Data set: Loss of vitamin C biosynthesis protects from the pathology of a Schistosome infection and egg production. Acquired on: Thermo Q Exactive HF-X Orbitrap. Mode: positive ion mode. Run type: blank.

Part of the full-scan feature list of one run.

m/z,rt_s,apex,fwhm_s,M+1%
74.096,127,5.5e6,13,-
83.060,127,5.0e6,9,-
118.086,128,2.0e7,7,-
79.990,128,3.4e6,16,-
132.101,128,2.0e6,30,-
105.042,128,1.9e6,10,-
140.068,128,1.8e6,6,5
171.149,129,1.9e6,91,-
144.982,131,2.6e7,27,-
146.980,132,9.9e6,16,-
88.076,132,4.8e6,21,-
118.086,139,1.6e7,8,-
127.123,139,1.4e7,7,4
140.068,139,3.2e6,5,-
156.042,139,2.3e6,5,-
146.980,140,1.3e7,9,-
74.060,142,4.8e6,9,-
178.122,142,1.9e6,42,-
104.107,143,1.7e6,8,-
146.980,150,1.4e7,8,-
88.076,150,5.1e6,16,-
127.123,151,1.2e7,22,-
166.086,153,9.9e6,9,-
230.139,155,2.6e6,29,-
144.982,156,3.9e7,7,-
146.980,156,1.7e7,6,2
322.847,156,1.2e6,14,-
324.845,158,1.9e6,14,5
413.777,158,1.0e6,15,-
233.914,159,4.4e6,15,4
146.980,160,1.7e7,5,2
132.101,160,2.2e6,23,-
145.985,160,9.5e5,29,-
703.573,161,4.1e6,10,42
242.284,161,3.3e6,9,14
423.429,161,2.0e6,10,32
272.185,161,1.2e6,10,-
230.247,161,1.0e6,8,22
124.087,163,1.8e7,5,3
133.097,163,1.6e7,5,4
395.398,163,5.0e6,9,19
160.042,163,4.0e6,6,5
125.071,163,3.2e6,6,-
335.105,163,2.5e6,7,18
104.107,163,2.0e6,8,-
202.180,163,1.8e6,8,-
466.533,163,1.7e6,8,30
176.070,163,1.6e6,7,-
438.502,163,1.4e6,5,21
494.564,163,9.8e5,8,24
524.370,164,7.3e7,5,24
496.339,164,5.9e7,5,22
522.355,164,3.8e7,5,22
520.339,164,9.7e6,5,20
123.055,164,8.0e6,6,4
90.091,164,5.4e6,5,-
544.338,164,5.4e6,5,24
83.060,164,4.6e6,6,-
226.179,164,2.7e6,5,7
546.353,164,2.4e6,6,24
570.354,164,1.9e6,6,27
510.354,164,1.8e6,5,29
494.323,164,1.8e6,6,33
508.375,164,1.5e6,5,28
184.073,164,1.5e6,5,-
482.359,164,1.5e6,5,-
244.190,164,1.4e6,6,-
482.323,164,1.3e6,5,27
343.295,164,1.2e6,5,22
309.126,164,1.0e6,5,-
480.344,164,9.8e5,5,28
550.385,164,9.6e5,6,31
166.086,166,1.4e7,3,4
328.138,166,5.4e6,6,11
518.321,166,1.2e6,5,22
138.055,166,1.0e6,5,-
118.086,167,2.0e7,11,-
94.065,167,1.5e6,6,-
171.112,167,1.1e6,36,-
235.119,168,3.2e7,13,6
88.076,169,4.6e6,23,-
83.060,170,5.3e6,9,-
74.060,170,1.2e6,9,-
104.070,174,1.9e6,21,4
251.149,174,1.6e6,15,11
118.086,175,1.9e7,6,2
74.096,175,4.6e6,7,3
212.095,176,3.7e7,40,-
178.122,176,3.3e6,21,8
122.081,176,1.6e6,34,3
130.159,176,1.6e6,21,7
250.050,176,1.5e6,32,-
210.079,177,4.4e6,28,-
140.068,177,2.0e6,10,-
105.042,177,2.0e6,22,-
234.076,177,1.8e6,32,6
95.060,177,1.4e6,32,-
156.042,179,1.4e6,11,-
118.086,180,2.2e7,9,-
74.096,182,4.2e6,7,-
156.042,187,1.7e6,5,-
140.068,187,1.7e6,5,-
104.107,187,1.4e6,5,-
214.252,188,4.3e6,14,9
214.090,188,9.7e5,33,-
88.076,192,3.6e6,25,-
166.086,192,2.5e6,25,-
127.123,193,9.3e6,9,4
83.060,193,5.9e6,24,-
272.294,193,5.2e6,8,10
74.096,193,5.1e6,9,-
355.062,193,2.8e6,15,15
79.990,193,2.7e6,20,-
105.042,193,2.1e6,8,-
140.068,193,2.1e6,15,-
125.071,193,1.2e6,26,-
74.096,199,6.4e6,5,-
118.086,201,1.8e7,13,-
83.060,201,6.4e6,7,-
156.042,205,1.6e6,12,-
104.107,205,1.5e6,12,-
118.086,208,1.4e7,19,-
244.263,208,8.7e6,17,9
74.096,208,4.5e6,20,-
124.087,208,2.9e6,32,-
188.070,208,2.2e6,14,-
178.122,209,6.3e6,36,-
332.330,209,4.1e6,20,-
247.166,209,2.3e6,21,-
134.117,209,1.8e6,29,-
83.060,215,7.7e6,6,4
118.122,215,7.4e6,17,-
284.331,215,5.1e6,10,9
478.320,215,4.3e6,20,27
304.299,215,3.2e6,10,13
202.180,225,8.9e6,13,7
83.060,225,5.7e6,8,-
86.096,225,2.0e6,15,-
88.076,225,1.4e6,8,-
134.117,227,3.9e6,7,-
118.086,228,9.0e6,6,-
83.060,228,6.5e6,15,-
74.096,228,3.8e6,9,-
118.122,234,1.3e7,17,4
161.128,234,2.9e6,5,4
132.102,235,1.0e6,5,-
150.112,237,2.0e7,7,3
134.117,237,1.1e7,8,-
83.060,237,7.3e6,6,-
95.060,238,1.2e6,6,-
74.096,241,4.5e6,9,-
178.122,242,3.8e6,13,-
136.061,242,1.0e6,29,-
114.066,244,8.2e6,10,-
74.096,244,4.7e6,5,-
95.060,246,1.5e6,8,-
83.060,248,5.6e6,5,-
118.086,249,1.0e7,12,-
134.117,250,2.5e7,10,3
83.060,250,6.2e6,8,-
74.096,250,4.8e6,6,-
86.096,250,2.6e6,12,3
134.117,252,2.2e7,8,4
104.070,252,1.0e6,52,-
114.066,256,1.0e7,6,2
118.086,256,8.3e6,9,-
83.060,256,5.5e6,6,-
74.096,256,5.3e6,8,-
210.079,256,1.9e6,16,5
127.123,257,1.2e6,9,-
114.066,258,1.2e7,9,-
177.123,258,1.1e6,13,5
74.096,263,5.8e6,15,-
170.128,265,2.5e6,13,-
83.060,266,5.0e6,6,-
137.045,266,1.2e6,12,-
83.060,270,5.2e6,5,-
74.096,272,5.4e6,8,-
171.149,272,1.7e6,51,6
165.051,274,1.1e6,5,-
210.133,277,1.6e7,23,5
83.060,278,5.7e6,8,-
74.096,279,7.3e6,15,-
88.076,279,1.6e6,57,-
171.149,279,1.4e6,9,-
104.070,279,1.1e6,24,-
83.060,281,5.8e6,12,-
137.045,281,1.1e6,13,-
170.129,286,3.9e6,23,3
171.149,286,1.4e6,46,-
104.992,286,1.4e6,24,2
74.096,287,6.7e6,5,3
165.051,287,2.4e6,16,-
83.060,291,5.8e6,12,-
166.086,299,2.7e7,12,6
132.102,299,1.1e7,8,-
170.128,300,1.6e6,10,-
103.054,300,1.5e6,10,7
166.086,301,2.8e7,7,6
120.081,302,1.8e7,13,-
